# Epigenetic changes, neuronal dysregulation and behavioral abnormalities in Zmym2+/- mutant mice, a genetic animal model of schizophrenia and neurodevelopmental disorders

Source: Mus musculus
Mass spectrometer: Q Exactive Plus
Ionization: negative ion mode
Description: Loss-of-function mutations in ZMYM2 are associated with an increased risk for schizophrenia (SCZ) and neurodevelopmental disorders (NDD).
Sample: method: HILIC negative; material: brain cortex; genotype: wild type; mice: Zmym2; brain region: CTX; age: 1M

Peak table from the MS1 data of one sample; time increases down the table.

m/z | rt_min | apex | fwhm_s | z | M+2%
116.035 | 13.48 | 1.3e5 | 72 | - | -
76.970 | 13.49 | 1.4e6 | 6 | - | -
310.902 | 13.49 | 1.2e6 | 214 | - | -
330.998 | 13.49 | 1.6e5 | 36 | - | -
294.889 | 13.49 | 1.1e6 | 204 | - | -
96.970 | 13.49 | 1.7e5 | 5 | - | -
89.024 | 13.50 | 1.2e6 | 1 | - | -
122.976 | 13.51 | 3.9e5 | 2 | - | -
628.749 | 13.51 | 1.8e5 | 57 | - | -
89.024 | 13.52 | 1.1e6 | 5 | - | -
96.970 | 13.52 | 1.7e5 | 6 | - | -
76.970 | 13.54 | 1.1e6 | 2 | - | -
89.024 | 13.56 | 1.1e6 | 2 | - | -
136.937 | 13.56 | 3.7e5 | 10 | - | -
73.030 | 13.57 | 2.0e5 | 8 | - | -
294.896 | 13.57 | 1.5e5 | 164 | - | -
89.024 | 13.58 | 1.3e6 | 1 | - | -
122.976 | 13.59 | 3.2e5 | 2 | - | -
76.970 | 13.60 | 1.5e6 | 6 | - | -
234.922 | 13.62 | 1.3e6 | 237 | - | -
354.855 | 13.62 | 2.1e5 | 151 | - | -
89.024 | 13.63 | 1.1e6 | 2 | - | -
412.826 | 13.63 | 9.4e5 | 179 | 1 | -
122.976 | 13.63 | 3.7e5 | 3 | - | -
234.929 | 13.63 | 2.3e5 | 200 | - | -
78.959 | 13.63 | 1.9e5 | 16 | - | -
550.769 | 13.64 | 3.2e5 | 147 | - | -
172.951 | 13.64 | 2.1e5 | 8 | - | -
96.970 | 13.64 | 1.7e5 | 3 | - | -
89.024 | 13.67 | 1.3e6 | 3 | - | -
76.970 | 13.68 | 1.2e6 | 2 | - | -
122.976 | 13.68 | 3.7e5 | 3 | - | -
311.902 | 13.68 | 2.7e5 | 197 | - | -
552.766 | 13.69 | 1.2e5 | 52 | - | -
73.029 | 13.69 | 1.9e5 | 1 | - | -
89.024 | 13.70 | 1.1e6 | 2 | - | -
508.813 | 13.71 | 4.0e5 | 149 | - | -
96.970 | 13.71 | 1.5e5 | 3 | - | -
76.970 | 13.71 | 1.5e6 | 2 | - | -
94.981 | 13.71 | 1.5e6 | 1 | - | -
73.029 | 13.73 | 2.0e5 | 2 | - | -
130.087 | 13.74 | 1.5e5 | 5 | - | -
89.024 | 13.74 | 1.2e6 | 2 | - | -
172.951 | 13.74 | 1.8e5 | 4 | - | -
122.976 | 13.76 | 4.5e5 | 4 | - | -
94.981 | 13.76 | 1.4e6 | 3 | - | -
88.988 | 13.77 | 3.7e5 | 3 | 1 | -
116.929 | 13.77 | 1.3e5 | 14 | - | -
89.024 | 13.77 | 1.2e6 | 2 | - | -
73.030 | 13.77 | 2.0e5 | 3 | - | -
172.950 | 13.78 | 2.0e5 | 4 | - | -
172.964 | 13.79 | 2.3e5 | 5 | - | -
76.970 | 13.80 | 1.5e6 | 2 | - | -
89.024 | 13.80 | 1.2e6 | 1 | - | -
122.976 | 13.81 | 6.0e5 | 3 | - | -
89.024 | 13.81 | 1.2e6 | 2 | - | -
73.029 | 13.82 | 2.2e5 | 3 | - | -
122.976 | 13.82 | 6.6e5 | 1 | - | -
172.991 | 13.82 | 6.4e5 | 8 | - | -
391.909 | 13.82 | 1.3e5 | 15 | - | -
313.931 | 13.83 | 2.2e5 | 25 | - | -
136.937 | 13.84 | 3.4e5 | 10 | - | -
73.029 | 13.84 | 2.4e5 | 1 | - | -
96.970 | 13.84 | 1.5e5 | 7 | - | -
89.024 | 13.85 | 1.1e6 | 2 | - | -
96.960 | 13.85 | 2.9e5 | 7 | - | -
172.966 | 13.85 | 2.2e5 | 39 | - | -
172.951 | 13.85 | 2.2e5 | 8 | - | -
78.959 | 13.85 | 1.9e5 | 10 | - | -
136.937 | 13.87 | 3.5e5 | 14 | - | -
96.970 | 13.87 | 1.3e5 | 2 | - | -
122.976 | 13.88 | 7.8e5 | 3 | - | -
172.950 | 13.88 | 2.4e5 | 15 | - | -
172.952 | 13.88 | 2.3e5 | 3 | - | -
89.024 | 13.88 | 1.1e6 | 2 | - | -
130.087 | 13.88 | 1.6e5 | 10 | - | -
95.980 | 13.89 | 1.2e5 | 7 | - | -
88.988 | 13.92 | 3.7e5 | 27 | - | -
140.986 | 13.92 | 3.2e5 | 37 | - | -
122.976 | 13.93 | 1.1e6 | 3 | - | -
163.986 | 13.93 | 5.0e5 | 9 | - | -
96.970 | 13.93 | 1.6e5 | 3 | - | -
73.030 | 13.94 | 2.5e5 | 8 | - | -
241.980 | 13.95 | 3.5e5 | 7 | 2 | -
172.737 | 13.95 | 1.6e5 | 75 | - | -
96.970 | 13.95 | 1.4e5 | 8 | - | -
78.959 | 13.95 | 1.6e5 | 7 | - | -
89.024 | 13.96 | 1.1e6 | 23 | - | -
130.087 | 13.96 | 1.7e5 | 19 | - | -
122.976 | 13.97 | 1.1e6 | 5 | - | -
174.962 | 13.97 | 4.8e5 | 293 | - | -
177.040 | 13.98 | 1.5e5 | 13 | - | -
172.966 | 13.98 | 2.5e5 | 29 | - | -
172.952 | 14.00 | 2.3e5 | 3 | - | -
96.960 | 14.01 | 2.4e5 | 4 | - | -
175.955 | 14.01 | 1.3e5 | 174 | - | -
73.030 | 14.02 | 3.0e5 | 6 | - | -
156.944 | 14.05 | 1.5e6 | 5 | - | -
95.980 | 14.06 | 1.3e5 | 4 | - | -
78.959 | 14.08 | 1.3e5 | 12 | - | -
